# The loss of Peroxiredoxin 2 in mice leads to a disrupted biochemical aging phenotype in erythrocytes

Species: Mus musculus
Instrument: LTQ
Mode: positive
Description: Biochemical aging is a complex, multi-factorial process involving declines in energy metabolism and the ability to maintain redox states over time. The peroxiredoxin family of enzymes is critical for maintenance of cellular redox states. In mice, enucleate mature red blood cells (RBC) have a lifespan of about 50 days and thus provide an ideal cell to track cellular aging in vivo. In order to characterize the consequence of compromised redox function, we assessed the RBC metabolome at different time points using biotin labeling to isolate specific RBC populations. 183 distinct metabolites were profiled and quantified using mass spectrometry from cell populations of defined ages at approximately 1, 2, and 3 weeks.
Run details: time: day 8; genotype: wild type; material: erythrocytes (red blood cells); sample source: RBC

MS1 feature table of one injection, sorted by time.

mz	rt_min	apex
315.1	5.00	1.8e4
525.1	5.00	1.7e4
526.0	5.00	1.4e4
497.2	5.00	9.1e3
650.2	5.00	8.7e3
311.2	5.01	6.2e4
328.0	5.01	4.1e4
500.3	5.01	1.7e4
607.6	5.01	1.4e4
463.5	5.01	1.1e4
806.9	5.01	8.6e3
471.2	5.01	8.1e3
483.4	5.01	7.7e3
328.3	5.01	2.8e4
512.2	5.01	2.8e4
242.2	5.01	2.7e4
520.3	5.01	8.2e3
806.4	5.01	7.6e3
583.1	5.01	6.8e3
309.3	5.02	2.4e4
517.3	5.02	2.1e4
551.3	5.02	1.2e4
595.3	5.02	9.0e3
568.9	5.02	8.4e3
494.4	5.02	6.7e3
758.2	5.02	6.7e3
432.0	5.03	6.1e4
437.3	5.03	3.2e4
810.0	5.03	1.5e4
644.5	5.03	1.1e4
429.2	5.03	1.1e4
858.9	5.03	1.0e4
253.2	5.03	6.6e4
333.3	5.03	4.2e4
159.2	5.03	2.1e4
458.2	5.03	1.7e4
541.3	5.03	1.1e4
480.4	5.03	9.0e3
602.4	5.03	7.6e3
587.2	5.03	7.0e3
